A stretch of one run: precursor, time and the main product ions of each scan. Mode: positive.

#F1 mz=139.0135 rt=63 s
(74.983 0.043) (78.976 0.036) (78.996 0.304) (88.995 0.186) (90.980 0.039) (93.991 0.041) (97.009 1.000) (98.955 0.048) (99.000 0.036) (108.984 0.058) (109.012 0.166) (111.000 0.053) (115.017 0.035) (116.967 0.049) (118.016 0.060) (122.967 0.081) (123.975 0.118) (125.974 0.034) (126.996 0.035)

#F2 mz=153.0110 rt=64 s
(72.936 0.122) (78.995 0.577) (79.019 0.150) (88.993 0.098) (90.946 0.158) (90.981 0.113) (96.993 0.161) (97.008 1.000) (101.014 0.178) (104.964 0.103) (104.993 0.278) (109.015 0.128) (110.021 0.328) (114.003 0.126) (115.002 0.099) (118.018 0.092) (122.935 0.075) (123.010 0.173) (139.001 0.116) (140.980 0.163) (141.017 0.440) (141.983 0.129)

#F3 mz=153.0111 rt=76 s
(78.994 0.099) (90.948 0.064) (92.008 0.055) (97.008 1.000) (101.014 0.044) (104.997 0.075) (107.009 0.048) (108.961 0.044) (108.993 0.072) (109.011 0.051) (110.018 0.145) (114.000 0.068) (122.952 0.083) (123.009 0.083) (124.987 0.071) (132.014 0.074) (139.003 0.139) (140.979 0.186) (141.019 0.148) (141.988 0.090) (142.977 0.037) (150.952 0.166)

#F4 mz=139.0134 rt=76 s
(76.999 0.078) (77.985 0.050) (78.981 0.051) (78.996 0.105) (95.006 0.133) (96.001 0.041) (97.008 1.000) (97.045 0.071) (98.993 0.042) (100.998 0.076) (106.989 0.037) (108.955 0.034) (109.010 0.041) (115.020 0.039) (116.966 0.184) (122.966 0.085) (123.967 0.069) (124.965 0.039) (125.958 0.043)

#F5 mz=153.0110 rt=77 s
(72.937 0.040) (78.996 0.234) (79.026 0.066) (88.952 0.038) (90.978 0.052) (91.983 0.046) (92.008 0.049) (97.008 1.000) (101.014 0.104) (109.010 0.143) (110.020 0.043) (115.018 0.151) (118.013 0.044) (118.949 0.050) (120.024 0.073) (120.986 0.047) (123.010 0.167) (138.966 0.103) (139.004 0.129) (140.978 0.426) (141.018 0.269) (141.990 0.182)

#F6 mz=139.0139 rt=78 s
(77.967 0.072) (78.998 0.260) (79.014 0.067) (86.993 0.085) (88.897 0.123) (88.979 0.042) (95.009 0.105) (96.006 0.121) (97.007 1.000) (100.995 0.083) (101.996 0.053) (104.016 0.050) (104.959 0.041) (105.965 0.059) (106.963 0.084) (107.944 0.043) (108.990 0.041) (115.021 0.065) (118.017 0.126) (122.973 0.108) (125.962 0.072) (135.954 0.077)

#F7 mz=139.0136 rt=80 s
(78.996 0.210) (82.103 0.032) (86.991 0.092) (88.992 0.153) (90.980 0.108) (91.003 0.077) (94.974 0.054) (94.997 0.083) (96.003 0.106) (97.007 1.000) (104.014 0.047) (109.013 0.085) (109.960 0.044) (110.010 0.053) (115.971 0.054) (120.993 0.072) (122.975 0.128) (127.951 0.032) (127.975 0.052)

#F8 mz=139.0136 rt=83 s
(78.992 0.091) (79.020 0.134) (79.985 0.060) (88.962 0.039) (88.990 0.051) (92.953 0.089) (95.011 0.062) (95.998 0.050) (97.008 1.000) (99.001 0.076) (104.015 0.044) (109.014 0.032) (110.010 0.038) (118.015 0.110) (120.985 0.099) (122.967 0.036) (123.007 0.065) (123.976 0.031) (125.959 0.078) (127.943 0.048)

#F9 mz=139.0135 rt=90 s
(78.997 0.156) (79.019 0.036) (79.984 0.038) (88.992 0.106) (92.996 0.042) (95.008 0.039) (95.996 0.037) (97.007 1.000) (104.015 0.109) (104.964 0.066) (106.011 0.096) (108.999 0.044) (116.966 0.038) (117.000 0.046) (120.023 0.032) (122.971 0.125) (123.978 0.170) (126.981 0.038) (127.006 0.039) (137.021 0.043)

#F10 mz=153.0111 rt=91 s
(78.996 0.351) (79.019 0.129) (83.940 0.055) (88.993 0.078) (90.944 0.060) (90.968 0.050) (90.982 0.090) (97.008 1.000) (101.016 0.113) (104.994 0.268) (108.990 0.075) (114.990 0.048) (115.018 0.076) (122.967 0.121) (123.006 0.186) (123.977 0.115) (125.005 0.072) (134.959 0.065) (140.978 0.192) (141.015 0.186) (141.987 0.096) (143.016 0.059)

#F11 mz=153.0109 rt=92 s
(78.996 0.272) (87.906 0.054) (88.962 0.066) (88.992 0.140) (90.979 0.068) (97.009 1.000) (101.002 0.137) (101.013 0.137) (104.995 0.138) (108.988 0.093) (109.011 0.129) (110.018 0.127) (115.151 0.054) (118.016 0.117) (120.019 0.052) (122.968 0.192) (123.007 0.197) (132.016 0.130) (139.002 0.111) (140.979 0.332) (141.017 0.291) (142.989 0.071)

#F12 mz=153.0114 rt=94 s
(72.938 0.080) (78.994 0.284) (79.023 0.069) (90.948 0.109) (97.008 1.000) (101.015 0.454) (104.994 0.206) (109.012 0.354) (110.022 0.124) (113.946 0.075) (116.965 0.075) (118.018 0.127) (118.987 0.104) (120.996 0.114) (122.970 0.138) (123.010 0.177) (123.979 0.072) (140.977 0.213) (141.000 0.090) (141.016 0.316) (141.984 0.101) (143.969 0.125)

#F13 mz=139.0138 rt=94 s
(77.987 0.069) (78.010 0.058) (78.998 0.428) (79.020 0.309) (86.993 0.075) (87.999 0.109) (91.946 0.064) (95.011 0.143) (95.997 0.205) (97.008 1.000) (98.992 0.077) (101.004 0.049) (104.003 0.044) (104.025 0.101) (105.962 0.060) (108.991 0.042) (110.985 0.058) (115.970 0.067) (116.966 0.079) (122.967 0.089) (134.969 0.061) (139.013 0.112)

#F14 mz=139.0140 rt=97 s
(77.993 0.144) (78.997 0.170) (79.021 0.192) (80.049 0.120) (88.995 0.365) (91.987 0.115) (93.946 0.091) (95.010 0.103) (96.970 0.092) (97.008 1.000) (97.975 0.111) (104.957 0.161) (105.957 0.082) (108.951 0.082) (109.998 0.148) (115.019 0.088) (116.005 0.096) (121.036 0.103) (122.006 0.102) (122.955 0.268) (122.968 0.347) (124.967 0.090)

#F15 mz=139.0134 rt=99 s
(78.995 0.169) (86.993 0.121) (88.966 0.038) (88.994 0.134) (90.978 0.046) (92.982 0.075) (95.013 0.099) (96.000 0.064) (97.007 1.000) (101.997 0.073) (104.957 0.048) (108.990 0.055) (109.013 0.269) (114.986 0.061) (117.012 0.157) (118.016 0.185) (119.012 0.095) (122.973 0.119) (125.958 0.034)

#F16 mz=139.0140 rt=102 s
(76.965 0.046) (78.995 0.644) (79.021 0.068) (80.048 0.042) (83.974 0.053) (87.955 0.076) (87.993 0.076) (94.972 0.051) (95.009 0.100) (95.053 0.044) (97.007 1.000) (99.004 0.116) (104.953 0.057) (104.995 0.067) (106.973 0.059) (109.013 0.128) (116.970 0.092) (118.016 0.176) (120.960 0.069) (122.966 0.063) (123.975 0.055) (134.972 0.068)

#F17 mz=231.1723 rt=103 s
(77.037 0.108) (86.090 0.385) (91.056 0.171) (93.058 0.097) (93.073 0.136) (94.068 0.111) (95.074 0.118) (97.012 0.098) (110.060 0.099) (110.095 0.182) (119.000 0.106) (125.042 0.101) (134.099 0.249) (137.034 0.133) (137.922 0.148) (154.052 0.215) (166.086 0.215) (168.085 0.665) (180.104 0.185) (185.931 0.140) (186.096 0.311) (214.088 1.000)

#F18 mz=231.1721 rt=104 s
(79.023 0.216) (79.053 0.319) (80.876 0.107) (85.010 0.113) (86.097 0.506) (91.055 0.169) (93.054 0.202) (94.068 0.140) (95.089 0.132) (97.011 0.235) (105.044 0.304) (108.081 0.214) (110.096 0.448) (111.079 0.138) (125.044 0.207) (134.097 0.225) (137.023 0.140) (168.083 0.167) (170.953 0.137) (172.081 0.170) (186.095 0.534) (214.087 1.000)

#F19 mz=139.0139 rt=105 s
(76.963 0.082) (78.997 0.399) (79.020 0.153) (82.005 0.047) (86.989 0.053) (88.002 0.047) (88.952 0.060) (88.989 0.167) (95.997 0.200) (97.008 1.000) (97.997 0.045) (99.004 0.097) (104.016 0.053) (104.958 0.075) (105.015 0.052) (105.968 0.042) (115.022 0.066) (118.013 0.093) (118.994 0.096) (122.970 0.049) (122.989 0.054) (125.951 0.046)

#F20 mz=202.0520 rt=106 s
(75.021 0.138) (77.039 0.060) (98.950 0.041) (101.040 0.064) (105.043 0.108) (119.051 0.071) (124.039 0.055) (128.022 0.044) (128.050 0.667) (129.048 0.688) (130.041 0.103) (131.036 0.067) (135.054 0.048) (156.044 1.000) (156.974 0.042) (157.057 0.109) (162.956 0.075) (175.052 0.067) (184.039 0.365) (185.043 0.040) (187.111 0.056) (202.051 0.722)

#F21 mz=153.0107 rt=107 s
(70.957 0.073) (72.934 0.074) (78.996 0.373) (81.034 0.080) (88.991 0.144) (97.008 1.000) (101.012 0.233) (104.974 0.082) (104.995 0.326) (105.036 0.096) (109.012 0.083) (110.022 0.299) (118.019 0.273) (118.986 0.074) (122.965 0.114) (123.010 0.171) (140.982 0.436) (141.018 0.363) (141.933 0.089) (141.989 0.247) (142.977 0.080) (150.953 0.094)

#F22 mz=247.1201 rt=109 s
(85.031 0.044) (97.031 0.032) (108.053 0.037) (130.065 0.476) (140.997 0.102) (143.010 0.178) (145.051 0.073) (158.061 0.551) (159.008 0.247) (166.997 0.045) (168.917 0.092) (168.991 0.193) (169.908 0.034) (171.903 0.141) (171.973 0.050) (186.056 0.688) (186.930 0.137) (187.002 0.174) (189.914 0.131) (202.075 0.032) (204.941 0.044) (230.080 1.000)

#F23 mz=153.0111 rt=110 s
(70.942 0.041) (78.995 0.156) (79.026 0.052) (81.061 0.033) (90.946 0.034) (97.007 1.000) (104.994 0.090) (106.976 0.146) (109.013 0.217) (110.016 0.037) (113.964 0.034) (119.006 0.065) (120.022 0.041) (122.962 0.049) (123.008 0.035) (124.932 0.042) (125.002 0.048) (132.011 0.044) (140.005 0.052) (140.980 0.081) (141.016 0.173) (141.986 0.043)

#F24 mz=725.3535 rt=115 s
(86.097 0.169) (135.078 0.142) (155.084 0.096) (203.146 0.187) (231.121 0.208) (253.815 0.099) (257.126 0.125) (259.100 0.201) (275.092 0.141) (295.123 0.178) (296.125 0.137) (300.097 1.000) (301.113 0.099) (309.083 0.093) (321.092 0.174) (339.106 0.112) (356.134 0.114) (375.130 0.113) (426.199 0.098) (449.157 0.235) (452.211 0.319) (511.261 0.114)

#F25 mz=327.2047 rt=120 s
(72.080 0.514) (89.057 1.000) (115.075 0.160) (116.070 0.358) (128.090 0.119) (133.085 0.693) (135.101 0.128) (148.046 0.135) (150.045 0.146) (154.096 0.135) (154.125 0.167) (159.005 0.194) (166.995 0.123) (168.101 0.130) (177.109 0.272) (192.980 0.147) (199.108 0.126) (209.127 0.125) (227.064 0.137) (239.147 0.176) (249.123 0.125) (307.194 0.132)

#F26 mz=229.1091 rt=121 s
(79.055 0.057) (81.033 1.000) (83.013 0.044) (83.046 0.098) (83.062 0.066) (85.064 0.053) (97.028 1.000) (98.036 0.167) (103.055 0.085) (103.079 0.162) (109.027 0.098) (127.039 0.146) (130.940 0.047) (141.059 0.044) (142.085 0.088) (145.052 0.069) (148.081 0.049) (155.074 0.053) (160.951 0.049) (181.069 0.054) (181.093 0.098) (229.107 0.810)

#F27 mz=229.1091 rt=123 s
(80.049 0.076) (81.032 1.000) (85.027 0.072) (95.049 0.089) (97.029 0.708) (98.026 0.096) (98.891 0.073) (99.045 0.203) (103.077 0.133) (105.068 0.069) (109.028 0.262) (131.016 0.070) (134.979 0.063) (141.025 0.066) (151.076 0.068) (152.030 0.071) (153.051 0.089) (168.968 0.131) (170.067 0.065) (198.117 0.066) (211.087 0.068) (229.106 0.662)

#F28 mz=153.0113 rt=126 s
(77.957 0.103) (78.996 0.243) (79.053 0.071) (88.995 0.049) (89.903 0.069) (91.991 0.070) (96.982 0.063) (97.008 1.000) (105.039 0.073) (108.958 0.051) (108.992 0.064) (109.010 0.085) (110.026 0.102) (114.007 0.054) (116.984 0.052) (118.014 0.066) (123.975 0.116) (124.014 0.063) (138.954 0.056) (140.971 0.070) (141.015 0.229) (141.987 0.108)

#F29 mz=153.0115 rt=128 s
(72.937 0.105) (78.996 0.538) (79.013 0.130) (89.938 0.081) (90.943 0.119) (90.979 0.073) (92.009 0.038) (92.974 0.095) (97.008 1.000) (104.998 0.084) (108.958 0.082) (108.990 0.133) (109.011 0.152) (110.019 0.113) (111.012 0.089) (118.015 0.098) (122.968 0.121) (123.009 0.095) (127.024 0.127) (137.918 0.104) (141.016 0.247) (141.987 0.292)

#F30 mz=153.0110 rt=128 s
(76.961 0.095) (77.039 0.101) (78.996 0.370) (87.905 0.104) (90.979 0.117) (97.008 1.000) (103.958 0.118) (104.994 0.160) (108.959 0.190) (108.990 0.055) (110.020 0.208) (122.993 0.064) (123.166 0.072) (127.005 0.068) (133.930 0.054) (134.919 0.091) (140.980 0.079) (141.016 0.224) (143.970 0.071) (144.990 0.075) (148.973 0.150) (153.013 0.091)

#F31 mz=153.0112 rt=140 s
(72.936 0.127) (74.925 0.073) (78.997 0.079) (88.972 0.083) (95.049 0.080) (97.007 1.000) (98.009 0.092) (104.960 0.088) (106.972 0.103) (109.015 0.177) (110.021 0.071) (110.997 0.134) (111.017 0.099) (111.042 0.065) (115.985 0.089) (116.971 0.131) (116.999 0.071) (118.006 0.073) (123.004 0.195) (140.980 0.239) (141.017 0.174) (141.985 0.134)

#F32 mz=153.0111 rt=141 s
(78.997 0.184) (79.017 0.099) (92.946 0.098) (96.990 0.205) (97.009 1.000) (100.942 0.074) (101.004 0.145) (104.995 0.361) (106.967 0.154) (108.955 0.047) (109.013 0.133) (116.901 0.057) (123.016 0.373) (134.975 0.184) (137.930 0.081) (140.976 0.056) (141.015 0.376) (141.922 0.102) (141.986 0.251) (142.994 0.116)

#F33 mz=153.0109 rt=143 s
(70.946 0.109) (71.928 0.107) (73.938 0.117) (78.996 0.596) (79.024 0.150) (81.033 0.149) (90.943 0.332) (97.008 1.000) (101.013 0.156) (108.962 0.128) (108.987 0.177) (109.011 0.121) (109.924 0.245) (110.017 0.369) (115.019 0.210) (123.007 0.456) (125.054 0.127) (139.002 0.447) (140.977 0.293) (141.018 0.428) (141.988 0.188) (142.974 0.136)

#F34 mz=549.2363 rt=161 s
(109.067 0.388) (161.060 0.657) (187.077 0.614) (203.067 0.454) (205.088 0.794) (217.083 1.000) (259.097 0.493) (260.102 0.383) (261.106 0.546) (269.117 0.359) (283.133 0.495) (301.144 0.988) (313.139 0.385) (351.177 0.363) (357.173 0.566) (367.157 0.429) (375.176 0.450) (469.191 0.353) (495.203 0.511) (503.226 0.365) (531.221 0.466) (549.241 0.431)

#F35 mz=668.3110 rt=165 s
(70.065 0.240) (120.080 0.115) (136.077 0.482) (233.128 1.000) (234.129 0.124) (245.132 0.049) (261.123 0.702) (262.129 0.075) (283.137 0.036) (358.181 0.075) (380.185 0.085) (381.201 0.039) (391.173 0.040) (408.190 0.404) (409.193 0.095) (493.253 0.036) (505.245 0.094) (521.243 0.130) (571.257 0.077) (640.314 0.247) (641.322 0.039) (668.310 0.581)

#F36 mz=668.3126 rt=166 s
(70.064 0.352) (120.081 0.057) (136.076 0.483) (137.074 0.034) (233.129 1.000) (234.133 0.094) (261.123 0.501) (262.127 0.094) (283.142 0.115) (358.178 0.036) (380.195 0.129) (408.193 0.298) (409.197 0.098) (436.195 0.032) (505.242 0.053) (521.242 0.088) (522.241 0.055) (640.318 0.184) (641.317 0.061) (668.309 0.436)

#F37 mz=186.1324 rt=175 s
(79.021 1.000) (91.050 0.164) (91.895 0.097) (95.016 0.137) (96.993 0.105) (97.032 0.181) (105.045 0.162) (105.064 0.099) (107.085 0.072) (115.002 0.071) (115.051 0.214) (127.092 0.077) (131.086 0.218) (142.049 0.084) (142.078 0.183) (144.049 0.072) (145.104 0.322) (157.098 0.079) (159.009 0.074) (162.008 0.077) (163.071 0.070) (163.117 0.116)

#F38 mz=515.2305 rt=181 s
(95.049 0.246) (105.069 0.094) (127.038 0.114) (135.045 0.240) (161.061 0.134) (175.118 0.092) (203.105 0.360) (213.096 0.158) (231.103 0.123) (257.118 0.125) (271.095 0.113) (283.136 0.093) (315.163 0.153) (321.150 0.121) (337.150 0.100) (365.144 0.107) (369.173 0.169) (370.175 0.130) (455.203 0.107) (479.210 1.000) (480.218 0.342) (497.223 0.183)

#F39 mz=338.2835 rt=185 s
(74.062 0.018) (97.080 0.039) (111.091 0.018) (116.041 0.025) (116.071 0.046) (124.098 0.019) (125.107 0.071) (126.117 0.024) (142.086 0.152) (153.084 0.020) (154.135 0.023) (155.980 0.020) (166.134 0.091) (181.067 0.021) (199.789 0.020) (208.050 0.020) (226.154 0.431) (227.165 0.026) (228.196 0.026) (292.074 0.018) (321.037 0.169) (338.281 1.000)

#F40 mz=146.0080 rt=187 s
(70.948 0.110) (75.964 0.087) (85.989 0.127) (86.006 0.126) (86.993 0.339) (88.969 0.090) (90.949 0.089) (95.009 1.000) (97.002 0.213) (99.004 0.078) (104.013 0.382) (108.921 0.073) (109.002 0.128) (116.908 0.094) (124.937 0.079) (125.011 0.086) (133.960 0.114) (134.918 0.085) (135.929 0.107) (136.080 0.059) (139.931 0.051)

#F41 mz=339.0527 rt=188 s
(119.062 0.040) (121.107 0.043) (174.098 0.040) (181.066 0.036) (182.904 0.041) (209.060 0.114) (210.070 0.059) (227.153 0.032) (236.049 0.117) (237.057 0.106) (264.042 0.199) (265.047 0.098) (292.037 0.078) (293.042 0.111) (294.040 0.039) (299.059 0.034) (320.990 0.033) (321.038 1.000) (322.042 0.133)

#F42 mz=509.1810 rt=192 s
(71.049 0.025) (97.030 0.024) (120.098 0.015) (132.046 0.018) (135.034 0.020) (173.022 0.023) (201.112 0.014) (207.065 0.015) (237.094 0.023) (242.103 0.015) (247.135 0.016) (259.069 0.015) (270.096 0.016) (311.188 0.014) (396.264 0.016) (443.142 0.017) (445.249 0.022) (467.091 0.034) (467.204 0.122) (468.203 0.076) (469.217 0.019) (509.178 1.000)

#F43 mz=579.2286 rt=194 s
(79.021 1.000) (95.050 0.488) (127.039 0.156) (187.111 0.123) (203.108 0.359) (231.100 0.171) (241.121 0.174) (257.117 0.295) (259.133 0.281) (273.111 0.112) (299.164 0.154) (323.167 0.117) (353.176 0.358) (367.153 0.277) (433.169 0.264) (447.146 0.266) (455.207 0.160) (463.207 0.113) (481.224 0.865) (482.230 0.226) (561.217 0.807) (562.223 0.212)

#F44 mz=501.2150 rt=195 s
(133.066 0.344) (149.060 1.000) (211.114 0.258) (221.082 0.440) (225.125 0.202) (227.142 0.197) (229.122 0.389) (253.123 0.296) (267.137 0.239) (269.155 0.491) (275.129 0.186) (281.118 0.192) (285.149 0.422) (295.131 0.351) (297.148 0.522) (313.140 0.383) (325.139 0.246) (331.159 0.415) (341.142 0.575) (369.136 0.364) (387.145 0.955) (483.207 0.406)

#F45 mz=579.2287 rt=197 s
(95.052 0.303) (159.077 0.211) (187.109 0.230) (203.106 0.593) (257.116 0.216) (259.132 0.246) (269.081 0.192) (273.116 0.181) (283.141 0.173) (285.084 0.175) (299.093 0.247) (339.132 0.257) (353.176 0.240) (355.185 0.260) (369.167 0.168) (382.190 0.166) (481.225 1.000) (492.696 0.171) (500.242 0.173) (501.201 0.536) (501.703 0.459) (561.214 0.412)

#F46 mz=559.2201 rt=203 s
(149.059 0.275) (225.127 0.233) (251.108 0.230) (269.120 0.254) (279.105 0.262) (281.115 0.208) (295.133 0.253) (297.115 0.253) (311.125 0.251) (339.123 0.392) (343.119 0.220) (357.128 0.262) (413.120 0.679) (431.131 0.541) (443.208 0.310) (453.190 0.235) (454.198 0.178) (467.169 0.613) (481.189 0.514) (499.194 0.324) (509.182 1.000) (510.175 0.248)

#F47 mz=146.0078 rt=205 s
(77.106 0.381) (86.004 0.830) (86.122 0.412) (88.968 0.284) (94.986 0.362) (95.010 1.000) (96.000 0.520) (100.923 0.192) (103.057 0.343) (104.014 0.282) (105.915 0.269) (106.977 0.520) (115.102 0.455) (116.005 0.875) (118.972 0.123) (120.964 0.267) (125.010 0.295) (130.964 0.297) (134.918 0.640) (138.023 0.289)

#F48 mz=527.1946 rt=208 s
(97.065 0.957) (201.087 0.532) (223.077 0.440) (239.108 0.404) (240.118 0.722) (241.126 0.448) (253.124 0.540) (255.100 0.320) (269.114 0.401) (270.124 0.380) (271.131 0.404) (297.119 0.390) (325.104 0.697) (335.126 0.281) (339.119 0.328) (343.119 0.466) (371.114 0.656) (389.124 0.539) (439.170 0.335) (467.168 1.000) (468.172 0.494) (509.180 0.485)

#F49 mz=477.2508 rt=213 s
(133.100 0.195) (145.102 0.162) (151.112 0.195) (157.102 0.181) (159.118 0.201) (171.117 0.453) (173.132 0.214) (197.133 0.243) (209.130 0.158) (211.148 0.244) (271.133 0.294) (273.150 0.312) (301.179 1.000) (313.179 0.276) (315.160 0.419) (315.192 0.329) (329.211 0.298) (339.161 0.292) (357.206 0.359) (381.208 0.304) (399.217 0.518) (417.229 0.446)

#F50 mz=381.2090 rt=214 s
(157.101 0.460) (179.082 0.485) (193.103 0.428) (194.111 0.451) (197.099 0.563) (197.133 0.424) (199.115 0.449) (209.098 0.715) (209.134 0.668) (211.109 0.676) (219.122 0.360) (221.136 0.352) (223.108 0.523) (237.125 0.551) (239.141 0.843) (251.141 0.435) (281.198 0.423) (309.183 0.727) (321.148 0.394) (339.158 1.000) (353.212 0.635) (381.206 0.952)

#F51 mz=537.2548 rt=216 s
(79.019 0.300) (147.116 0.110) (157.104 0.080) (171.082 0.097) (173.134 0.152) (197.103 0.122) (197.133 0.110) (211.147 0.086) (213.128 0.102) (224.120 0.081) (238.134 0.102) (239.139 0.131) (259.133 0.130) (273.149 0.082) (281.190 0.110) (301.181 1.000) (302.182 0.094) (339.158 0.268) (353.212 0.189) (381.207 0.483) (399.220 0.396) (400.222 0.101)

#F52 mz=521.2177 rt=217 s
(271.095 0.050) (273.111 0.009) (291.121 0.007) (423.355 0.007) (424.358 0.016) (442.371 0.008) (453.155 0.119) (454.159 0.021) (503.210 0.021) (521.217 1.000)

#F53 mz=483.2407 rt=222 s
(127.039 0.265) (147.083 0.297) (175.076 0.290) (175.111 0.416) (187.078 0.303) (189.058 0.744) (201.129 0.252) (203.107 0.374) (229.123 0.609) (231.143 0.292) (243.136 0.944) (259.133 1.000) (261.144 0.442) (285.147 0.352) (301.182 0.287) (323.161 0.330) (325.182 0.323) (351.161 0.352) (355.196 0.760) (369.168 0.371) (465.226 0.308) (483.238 0.479)

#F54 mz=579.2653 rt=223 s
(79.021 0.274) (127.039 0.233) (189.055 0.185) (203.106 0.215) (205.126 0.138) (227.106 0.147) (243.139 0.215) (257.121 0.124) (259.135 0.613) (261.151 0.182) (273.115 0.152) (285.115 0.217) (285.145 0.258) (325.181 0.239) (355.190 0.664) (356.196 0.159) (369.170 0.367) (421.235 0.164) (465.236 0.286) (482.229 0.211) (483.240 1.000) (484.239 0.222)

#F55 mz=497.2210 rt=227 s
(95.050 0.414) (131.082 0.266) (149.095 0.257) (157.105 0.310) (169.098 0.391) (173.060 0.347) (174.063 0.313) (175.106 0.281) (187.109 0.419) (189.094 0.717) (201.089 0.253) (203.105 1.000) (241.085 0.316) (247.099 0.316) (253.088 0.427) (257.120 0.367) (287.093 0.284) (333.097 0.273) (340.162 0.269) (361.166 0.275) (383.150 0.516) (452.220 0.284)

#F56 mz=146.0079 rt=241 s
(71.928 0.667) (88.957 0.300) (95.007 0.773) (104.014 1.000) (105.013 0.758) (118.988 0.792)

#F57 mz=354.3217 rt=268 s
(72.043 0.095) (75.024 0.234) (77.000 0.169) (79.020 1.000) (93.039 0.514) (94.993 0.135) (95.017 0.403) (99.062 0.341) (100.077 0.114) (117.077 0.544) (129.078 0.227) (131.052 0.174) (145.069 0.099) (147.083 0.149) (168.106 0.108) (197.171 0.113) (225.058 0.155) (295.282 0.198) (313.288 0.311) (325.072 0.099) (331.300 0.624) (349.313 0.121)

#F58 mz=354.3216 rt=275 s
(77.039 0.118) (79.020 1.000) (81.018 0.102) (91.052 0.159) (93.040 0.247) (99.058 0.200) (111.046 0.124) (111.069 0.118) (113.080 0.166) (117.075 0.100) (129.076 0.130) (131.087 0.288) (145.101 0.096) (150.137 0.108) (151.946 0.278) (155.890 0.149) (237.206 0.125) (295.284 0.552) (303.270 0.102) (313.294 0.745) (331.307 0.292) (349.313 0.155)

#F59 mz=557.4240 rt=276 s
(107.085 0.189) (109.102 0.186) (111.082 0.209) (121.100 0.337) (133.102 0.167) (135.117 0.287) (145.101 0.262) (147.116 0.166) (149.132 0.150) (159.118 0.252) (161.134 0.159) (175.150 0.194) (177.165 0.513) (187.149 0.151) (201.166 0.223) (205.156 0.266) (215.180 0.271) (219.176 0.273) (233.189 0.420) (421.345 1.000) (422.348 0.225) (439.359 0.151)

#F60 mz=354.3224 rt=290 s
(75.024 0.458) (77.003 0.182) (79.020 1.000) (91.055 0.154) (93.032 0.153) (97.031 0.154) (97.046 0.194) (99.063 0.282) (115.056 0.277) (117.073 0.433) (127.094 0.149) (131.090 0.318) (132.082 0.177) (134.082 0.158) (199.187 0.147) (212.190 0.146) (225.896 0.151) (295.279 0.218) (313.290 0.335) (314.170 0.150) (329.284 0.180) (331.301 0.335)

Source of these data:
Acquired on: Maxis II HD Bruker q-TOF
Run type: standard
Study: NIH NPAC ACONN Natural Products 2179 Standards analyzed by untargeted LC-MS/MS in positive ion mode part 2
